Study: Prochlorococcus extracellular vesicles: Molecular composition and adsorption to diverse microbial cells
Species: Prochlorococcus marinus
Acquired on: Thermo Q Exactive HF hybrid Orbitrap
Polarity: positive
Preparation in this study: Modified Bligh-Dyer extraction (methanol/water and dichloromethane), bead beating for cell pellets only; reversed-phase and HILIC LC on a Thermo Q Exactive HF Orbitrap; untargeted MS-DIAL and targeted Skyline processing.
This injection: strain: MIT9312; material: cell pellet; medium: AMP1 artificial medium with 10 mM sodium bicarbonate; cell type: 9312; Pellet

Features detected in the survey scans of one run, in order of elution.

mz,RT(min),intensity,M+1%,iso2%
95.044,22.95,2.2e5,-,-
878.788,22.97,5.1e5,-,-
774.794,22.97,3.9e5,-,-
588.821,22.97,2.4e5,-,-
869.766,22.97,2.4e5,-,-
796.688,22.98,6.3e5,-,-
730.745,22.98,5.4e5,-,-
814.723,22.98,4.5e5,-,-
752.724,22.98,4.3e5,-,-
774.703,22.98,4.2e5,-,-
836.706,22.98,3.6e5,-,-
858.687,22.98,3.4e5,-,-
792.737,22.98,3.3e5,-,-
482.856,22.98,3.3e5,-,-
708.721,22.98,2.0e5,-,-
610.776,22.98,2.0e5,-,-
894.758,22.98,1.9e5,-,-
226.911,23.00,5.1e5,-,-
160.965,23.00,4.2e5,-,-
374.867,23.00,4.1e5,-,-
730.710,23.00,3.8e5,-,-
424.844,23.00,3.6e5,-,-
250.051,23.00,3.5e5,-,-
586.757,23.00,3.3e5,-,-
187.945,23.00,3.0e5,-,-
442.838,23.00,2.4e5,-,-
460.874,23.00,1.8e5,-,-
264.905,23.00,1.8e5,-,-
520.811,23.01,5.2e5,-,-
854.741,23.01,4.7e5,-,-
640.725,23.01,4.2e5,-,-
602.757,23.01,3.2e5,-,-
746.718,23.01,3.1e5,-,-
520.786,23.01,3.1e5,-,-
746.687,23.01,2.3e5,-,-
688.777,23.01,2.2e5,-,-
808.714,23.01,1.8e5,-,-
724.732,23.03,4.4e5,-,-
644.812,23.03,3.2e5,-,-
498.829,23.03,3.1e5,-,-
812.661,23.03,3.0e5,-,-
728.796,23.03,2.9e5,-,-
203.956,23.03,2.8e5,-,-
604.794,23.03,2.6e5,-,-
602.731,23.03,2.3e5,-,-
388.867,23.03,2.1e5,-,-
766.751,23.03,2.0e5,-,-
136.087,23.04,5.8e5,-,-
786.734,23.04,5.8e5,-,-
706.697,23.04,5.5e5,-,-
684.714,23.04,5.4e5,-,-
252.907,23.04,5.1e5,-,-
640.751,23.04,4.5e5,-,-
468.790,23.04,4.5e5,-,-
662.734,23.04,4.4e5,-,-
348.875,23.04,4.3e5,-,-
480.793,23.04,4.0e5,-,-
582.812,23.04,3.9e5,-,-
722.670,23.04,3.9e5,-,-
578.749,23.04,3.9e5,-,-
536.785,23.04,3.0e5,-,-
536.759,23.04,3.0e5,-,-
864.708,23.04,3.0e5,-,-
768.698,23.04,2.9e5,-,-
678.707,23.04,2.7e5,-,-
476.847,23.04,2.5e5,-,-
348.849,23.04,2.3e5,-,-
830.697,23.04,2.3e5,-,-
440.824,23.04,2.3e5,-,-
790.677,23.04,2.1e5,-,-
186.924,23.04,1.9e5,-,-
784.668,23.04,1.8e5,-,-
175.098,23.04,1.7e5,-,-
498.790,23.04,1.7e5,-,-
496.792,23.06,6.2e5,-,-
618.769,23.06,6.0e5,-,-
330.864,23.06,5.0e5,-,-
616.706,23.06,4.9e5,-,-
556.769,23.06,4.6e5,-,-
718.726,23.06,4.4e5,-,-
334.853,23.06,4.0e5,-,-
252.896,23.06,2.7e5,-,-
594.723,23.06,2.4e5,-,-
618.731,23.06,2.3e5,-,-
656.698,23.06,2.1e5,-,-
436.828,23.06,1.9e5,-,-
182.140,23.06,1.8e5,-,-
552.733,23.06,1.5e5,-,-
224.025,23.06,1.4e5,-,-
620.767,23.06,1.3e5,-,-
430.795,23.07,4.8e5,-,-
362.824,23.07,4.4e5,-,-
102.128,23.07,3.1e5,-,-
185.923,23.07,2.5e5,-,-
230.908,23.07,2.0e5,-,-
286.874,23.07,2.0e5,-,-
572.743,23.07,1.9e5,-,-
488.762,23.09,4.1e5,-,-
550.735,23.09,4.1e5,-,-
598.786,23.09,3.2e5,-,-
496.767,23.09,3.2e5,-,-
526.716,23.09,3.1e5,-,-
700.687,23.09,2.8e5,-,-
802.707,23.09,2.7e5,-,-
218.896,23.09,2.6e5,-,-
246.881,23.09,2.6e5,-,-
268.890,23.09,1.6e5,-,-
164.082,23.09,1.5e5,-,-
720.723,23.09,1.4e5,-,-
674.762,23.10,5.1e5,-,-
368.819,23.10,4.5e5,-,-
528.779,23.10,4.5e5,-,-
244.908,23.10,3.7e5,-,-
550.760,23.10,3.6e5,-,-
466.779,23.10,3.6e5,-,-
634.742,23.10,3.4e5,-,-
260.882,23.10,3.3e5,-,-
628.735,23.10,3.2e5,-,-
712.717,23.10,3.0e5,-,-
284.866,23.10,3.0e5,-,-
364.849,23.10,2.9e5,-,-
446.769,23.10,2.8e5,-,-
514.804,23.10,2.8e5,-,-
256.860,23.10,2.6e5,-,-
460.744,23.10,2.6e5,-,-
614.760,23.10,2.3e5,-,-
656.726,23.10,2.3e5,-,-
164.898,23.10,2.2e5,-,-
492.821,23.10,2.1e5,-,-
512.741,23.10,2.1e5,-,-
268.881,23.10,2.0e5,-,-
650.716,23.10,2.0e5,-,-
119.982,23.10,2.0e5,-,-
676.760,23.10,1.8e5,-,-
566.708,23.10,1.8e5,-,-
552.759,23.10,1.8e5,-,-
350.827,23.10,1.6e5,-,-
694.681,23.10,1.5e5,-,-
392.864,23.10,1.5e5,-,-
530.777,23.10,1.3e5,-,-
432.819,23.10,1.3e5,-,-
122.946,23.12,6.2e5,-,-
406.840,23.12,6.0e5,-,-
322.857,23.12,5.5e5,-,-
390.802,23.12,5.4e5,-,-
406.802,23.12,5.2e5,-,-
218.866,23.12,4.8e5,-,-
506.797,23.12,4.5e5,-,-
512.767,23.12,4.4e5,-,-
446.795,23.12,4.1e5,-,-
592.778,23.12,3.5e5,-,-
406.776,23.12,3.1e5,-,-
340.805,23.12,2.9e5,-,-
472.771,23.12,2.5e5,-,-
422.777,23.12,2.4e5,-,-
528.740,23.12,2.4e5,-,-
242.885,23.12,2.4e5,-,-
698.742,23.12,2.2e5,-,-
380.823,23.12,1.9e5,-,-
384.793,23.12,1.9e5,-,-
422.814,23.12,1.9e5,-,-
354.780,23.12,1.7e5,-,-
774.717,23.12,1.6e5,-,-
122.970,23.12,1.6e5,-,-
514.765,23.12,1.5e5,-,-
566.734,23.12,1.5e5,-,-
504.735,23.12,1.5e5,-,-
608.751,23.12,1.4e5,-,-
404.841,23.12,1.4e5,-,-
462.769,23.12,1.4e5,-,-
408.839,23.12,1.3e5,-,-
362.812,23.12,1.3e5,-,-
880.680,23.12,1.3e5,-,-
300.850,23.12,1.2e5,-,-
360.814,23.13,4.6e5,-,-
606.753,23.13,3.4e5,-,-
346.838,23.13,3.4e5,-,-
456.798,23.13,2.1e5,-,-
460.771,23.13,1.8e5,-,-
408.800,23.13,1.6e5,-,-
544.752,23.13,1.5e5,-,-
177.977,23.13,1.3e5,-,-
300.811,23.15,4.0e5,-,-
342.828,23.15,2.4e5,-,-
234.870,23.15,2.3e5,-,-
230.913,23.15,2.1e5,-,-
262.856,23.15,2.1e5,-,-
356.805,23.15,2.0e5,-,-
89.072,23.15,2.0e5,-,-
594.712,23.15,1.7e5,-,-
225.207,23.15,1.4e5,-,-
232.842,23.15,1.4e5,-,-
201.897,23.15,1.3e5,-,-
536.166,23.15,1.2e5,-,-
366.847,23.15,8.3e4,-,-
274.858,23.16,3.3e5,-,-
300.841,23.16,2.5e5,-,-
243.911,23.16,2.2e5,-,-
276.832,23.16,1.7e5,-,-
180.872,23.16,1.4e5,-,-
